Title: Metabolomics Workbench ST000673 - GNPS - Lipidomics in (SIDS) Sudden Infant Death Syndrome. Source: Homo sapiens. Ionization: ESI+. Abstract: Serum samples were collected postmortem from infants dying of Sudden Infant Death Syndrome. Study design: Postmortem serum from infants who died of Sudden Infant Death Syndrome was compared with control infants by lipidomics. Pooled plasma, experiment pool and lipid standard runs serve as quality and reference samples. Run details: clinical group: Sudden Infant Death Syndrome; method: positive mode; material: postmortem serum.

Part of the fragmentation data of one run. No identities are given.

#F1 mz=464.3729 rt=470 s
{"productMz": [74.0987,171.1375,343.0099,413.8156,431.0871,446.3612,447.1081,447.1355,447.2808,464.3692],
 "i": [65,6,7,19,8,6,17,9,8,100]}

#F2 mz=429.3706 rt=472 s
{"productMz": [149.0946,163.1097,165.0906,177.0909,191.1106,219.1419,383.3193,383.3413,401.3402,429.3716],
 "i": [2,3,20,4,2,2,2,2,3,100]}

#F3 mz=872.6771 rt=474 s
{"productMz": [184.0729,813.6818,814.6116,814.6846],
 "i": [17,7,3,100]}

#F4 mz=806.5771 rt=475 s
{"productMz": [184.0734,361.2758,387.2887,446.3252,446.3412,623.5112,665.5775,747.5020,748.6198,806.5699],
 "i": [11,3,2,1,2,1,2,1,11,100]}

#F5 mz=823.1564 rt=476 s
{"productMz": [184.0738,652.5964,653.6017,750.5724,751.5739,776.5816,777.5950,809.6478,810.6497,823.1544],
 "i": [18,12,11,21,14,19,25,100,85,45]}

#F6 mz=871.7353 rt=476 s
{"productMz": [184.0730,813.6813,871.7330],
 "i": [16,100,17]}

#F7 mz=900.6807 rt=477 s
{"productMz": [184.0735,813.6841,842.6376,900.6799],
 "i": [19,79,3,100]}

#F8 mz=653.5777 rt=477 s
{"productMz": [59.0631,355.2875,356.2853,380.2891,436.3476,492.4129,576.5049,576.5552,635.6057,653.5752],
 "i": [20,6,6,5,3,3,2,4,5,100]}

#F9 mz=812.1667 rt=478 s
{"productMz": [184.0735,750.5745,751.5775,776.5906,777.5922,787.6656,788.6698,809.6465,810.6529,812.1590],
 "i": [95,17,15,18,11,63,70,100,94,41]}

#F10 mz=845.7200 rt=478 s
{"productMz": [184.0730,787.5919,787.6646,845.7173],
 "i": [18,4,100,24]}

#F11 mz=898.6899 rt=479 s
{"productMz": [184.0728,781.5831,810.6118,811.5972,811.6650,836.6659,838.5980,840.6440,840.6802,863.6887],
 "i": [70,4,6,21,12,5,6,100,18,3]}

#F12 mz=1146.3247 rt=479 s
{"productMz": [341.0184,355.0698,371.1016,429.0876,445.1173,503.1089,835.6647,836.6680,1111.2815,1146.3187],
 "i": [4,12,13,12,8,4,11,7,11,100]}

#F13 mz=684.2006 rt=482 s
{"productMz": [207.0316,221.0835,266.9982,281.0471,295.1019,341.0171,355.0698,400.9842,429.0874,684.1993],
 "i": [2,5,2,3,1,15,12,3,25,100]}

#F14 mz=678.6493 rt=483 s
{"productMz": [59.0634,379.2833,381.2991,383.3181,461.3622,517.4245,580.5379,601.5148,661.5315,678.6491],
 "i": [11,38,36,6,5,6,6,25,9,100]}

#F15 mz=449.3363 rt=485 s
{"productMz": [59.0642,265.1177,350.3468,449.3373],
 "i": [78,3,6,100]}

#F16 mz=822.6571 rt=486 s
{"productMz": [184.0726,626.5754,652.5964,750.5724,763.5762,764.6126,776.5869,808.5712,809.6465,810.6495],
 "i": [30,8,12,22,16,7,18,8,100,6]}

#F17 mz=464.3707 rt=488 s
{"productMz": [74.0980,162.9499,404.3168,404.8079,413.3218,413.8189,425.2925,434.3033,447.1194,464.3759],
 "i": [70,7,6,6,4,56,9,7,28,100]}

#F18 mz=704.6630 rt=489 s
{"productMz": [59.0638,184.0741,185.0760,317.2080,335.2204,369.3496,370.3580,628.6121,687.5619,704.6623],
 "i": [9,37,7,4,4,4,5,4,6,100]}

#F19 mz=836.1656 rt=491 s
{"productMz": [184.0724,652.5954,653.6031,776.5883,777.5939,836.1561],
 "i": [6,92,38,100,75,17]}

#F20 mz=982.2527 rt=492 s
{"productMz": [266.9959,281.0490,297.0820,341.0167,355.0664,371.1011,429.0839,445.1156,519.1307,982.2500],
 "i": [2,4,2,5,14,18,6,12,2,100]}

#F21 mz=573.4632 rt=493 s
{"productMz": [59.0620,59.0736,250.2508,370.3526,573.4553],
 "i": [21,4,1,9,100]}

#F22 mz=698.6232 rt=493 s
{"productMz": [88.1138,369.3525,439.3701,583.5413,594.1862,638.1560,639.1711,663.5703,681.4282,698.6224],
 "i": [14,29,4,4,3,20,3,7,6,100]}

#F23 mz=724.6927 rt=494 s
{"productMz": [59.0658,279.2757,361.2769,361.2904,608.3984,609.5783,707.5024,707.5197,724.6865],
 "i": [8,9,21,10,13,26,39,9,100]}

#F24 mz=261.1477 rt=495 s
{"productMz": [98.9758,99.9796,139.9989,141.0068,158.9977,159.9946,160.0391,200.0182,244.1499,261.1452],
 "i": [100,41,82,35,62,16,51,24,7,37]}

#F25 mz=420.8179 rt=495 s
{"productMz": [265.2666,411.8091,420.8179],
 "i": [8,17,100]}

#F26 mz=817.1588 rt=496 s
{"productMz": [184.0721,185.0737,626.5972,640.5866,750.5708,764.5988,765.5883,809.6514,810.5974,810.6521],
 "i": [100,14,9,19,18,17,12,65,31,61]}

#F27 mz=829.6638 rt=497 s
{"productMz": [184.0730,185.0753,640.6036,646.4896,652.5952,764.5973,770.4860,776.5888,823.6628,824.6721],
 "i": [28,5,9,4,10,24,4,21,100,8]}

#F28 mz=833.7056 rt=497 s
{"productMz": [184.0735,385.2759,386.2785,650.5171,650.5861,774.5106,774.5719,775.6302,798.6570,833.7021],
 "i": [14,3,3,3,3,3,6,3,2,100]}

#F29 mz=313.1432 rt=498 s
{"productMz": [88.1121,91.0556,149.0232,205.0853,239.0639,295.2207,313.1437],
 "i": [4,100,81,29,4,6,45]}

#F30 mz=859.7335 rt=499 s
{"productMz": [184.0732,801.6813,823.6638,859.7238],
 "i": [15,100,3,25]}

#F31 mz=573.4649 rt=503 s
{"productMz": [59.0639,183.0842,229.1294,369.3640,430.3648,556.4819,573.4645],
 "i": [17,3,1,3,8,4,100]}

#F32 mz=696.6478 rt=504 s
{"productMz": [74.0985,265.2717,369.3477,579.5266,580.5345,581.5406,604.5961,605.6042,623.6127,696.6475],
 "i": [5,5,8,11,5,100,5,18,5,38]}

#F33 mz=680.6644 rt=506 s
{"productMz": [59.0637,381.2976,383.3178,463.3743,519.4384,603.5358,604.6021,607.3907,663.4483,680.6624],
 "i": [14,15,6,5,5,5,4,4,16,100]}

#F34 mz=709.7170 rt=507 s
{"productMz": [88.1135,236.2372,264.2661,586.5814,604.6000,622.6067,631.5986,632.6189,650.6211,709.7147],
 "i": [30,2,4,2,20,9,1,2,1,100]}

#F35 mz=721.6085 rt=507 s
{"productMz": [74.0983,236.2365,264.2683,282.2813,580.5375,586.5893,604.6012,622.6090,630.6187,648.6234],
 "i": [3,5,20,5,7,11,100,31,18,8]}

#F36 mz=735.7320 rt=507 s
{"productMz": [88.1134,184.0744,264.2681,282.2757,612.6064,618.1781,630.6174,648.6229,735.7300],
 "i": [22,2,4,1,2,1,21,10,100]}

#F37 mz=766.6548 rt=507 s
{"productMz": [184.0736,467.3690,493.3844,551.4977,577.5145,581.5357,625.5272,631.6144,651.5353,766.6500],
 "i": [10,8,35,11,22,12,9,7,8,100]}

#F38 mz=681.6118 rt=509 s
{"productMz": [59.0631,236.2377,384.3164,440.3792,552.3284,604.5994,605.6089,608.3918,622.6106,664.4540],
 "i": [63,12,12,15,17,42,16,26,17,100]}

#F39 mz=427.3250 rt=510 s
{"productMz": [88.1148,118.9241,162.9449,185.1161,222.0153,264.2667,295.2086,406.3397,418.3217,427.3262],
 "i": [1,1,12,2,2,7,2,2,23,100]}

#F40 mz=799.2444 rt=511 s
{"productMz": [59.0650,184.0727,391.2818,654.6144,758.5483,760.5759,778.5972,780.5601,782.5548,799.2424],
 "i": [8,35,11,9,7,34,8,7,31,100]}

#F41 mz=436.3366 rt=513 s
{"productMz": [88.1172,149.0220,167.0598,250.0843,353.2444,391.2848,419.2279,419.3021,419.3214,436.3431],
 "i": [25,56,10,12,11,41,16,18,18,100]}

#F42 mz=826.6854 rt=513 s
{"productMz": [184.0727,646.6481,654.6141,778.6064,808.6935,815.6953,816.7024],
 "i": [27,6,13,27,14,100,10]}

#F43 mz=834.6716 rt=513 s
{"productMz": [184.0722,517.4216,614.6193,632.6314,654.6224,775.5103,794.5818,799.6757,805.1357,834.6684],
 "i": [5,1,3,4,2,1,1,6,5,100]}

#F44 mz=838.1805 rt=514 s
{"productMz": [654.6148,655.6163,778.6060,779.6104,838.1832],
 "i": [66,45,100,91,29]}

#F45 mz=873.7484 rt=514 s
{"productMz": [184.0721,786.5986,815.6968],
 "i": [14,4,100]}

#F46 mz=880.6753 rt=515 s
{"productMz": [184.0722,589.4753,778.6036,779.6089,822.7056,837.6801,838.6799,839.6876,863.6987,880.6874],
 "i": [7,2,3,2,2,15,11,4,4,100]}

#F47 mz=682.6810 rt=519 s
{"productMz": [59.0634,264.2715,265.2718,553.3431,619.6235,624.6307,637.6310,664.6525,665.4568,682.6793],
 "i": [12,4,3,4,28,3,12,3,27,100]}

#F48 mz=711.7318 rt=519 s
{"productMz": [88.1131,618.6077,618.6300,620.5925,620.6374,624.6276,638.6488,648.6305,694.6094,711.7288],
 "i": [12,3,3,4,19,7,6,6,3,100]}

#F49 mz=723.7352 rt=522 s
{"productMz": [59.0643,88.1133,264.2670,369.3497,370.3536,608.5650,618.6151,624.6276,636.6271,723.7254],
 "i": [4,24,2,14,19,3,18,3,8,100]}

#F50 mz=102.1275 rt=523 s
{"productMz": [58.0687,60.0485,60.0846,72.0841,74.0991,102.1293],
 "i": [22,52,18,4,15,100]}

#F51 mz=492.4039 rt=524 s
{"productMz": [100.1118,101.1108,102.1290,251.0461,307.1069,363.1731,405.2415,419.2286,475.3004,492.4029],
 "i": [4,7,100,3,11,19,3,20,30,55]}

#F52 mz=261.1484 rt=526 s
{"productMz": [98.9759,99.9803,141.0137,158.9959,159.0319,159.9961,160.0082,160.0412,219.0508,226.1875],
 "i": [100,32,11,42,13,9,15,9,31,14]}

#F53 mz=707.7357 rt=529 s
{"productMz": [88.1141,184.0715,491.4180,592.5610,608.6520,620.6251,630.5437,648.5624,672.6714,707.7401],
 "i": [27,20,14,15,16,20,35,15,11,100]}

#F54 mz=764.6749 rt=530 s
{"productMz": [74.0987,88.1136,100.1137,102.1265,184.0735,579.5338,617.1827,623.5001,747.5688,764.6705],
 "i": [11,4,5,4,11,59,10,8,3,100]}

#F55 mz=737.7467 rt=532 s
{"productMz": [88.1137,264.2671,614.6226,632.6315,650.6413,737.7459],
 "i": [38,6,3,33,12,100]}

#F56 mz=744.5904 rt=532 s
{"productMz": [184.0732,197.0801,369.3515,369.3607,603.5285,629.5190,709.5394,709.5638,727.5748,744.5814],
 "i": [12,10,3,3,26,6,3,5,6,100]}

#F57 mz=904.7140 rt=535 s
{"productMz": [184.0728,293.2105,577.5168,605.4755,631.4898,817.7075,869.7203,887.5627,887.7265,904.7173],
 "i": [7,3,10,14,21,3,2,1,5,100]}

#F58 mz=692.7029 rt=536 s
{"productMz": [59.0637,88.1138,339.2853,577.5128,601.5036,601.5521,657.5611,675.6634,675.6893,692.6986],
 "i": [9,4,12,29,3,7,4,17,2,100]}

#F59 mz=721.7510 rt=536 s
{"productMz": [88.1139,184.0721,369.3490,370.3571,451.2129,580.5331,606.5529,634.6475,704.7283,721.7507],
 "i": [29,7,12,13,5,18,8,10,3,100]}

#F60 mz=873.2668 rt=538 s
{"productMz": [59.0645,184.0715,574.4484,603.5324,785.5762,786.6006,815.6934,837.6740,873.2650],
 "i": [6,14,3,3,4,100,8,3,81]}
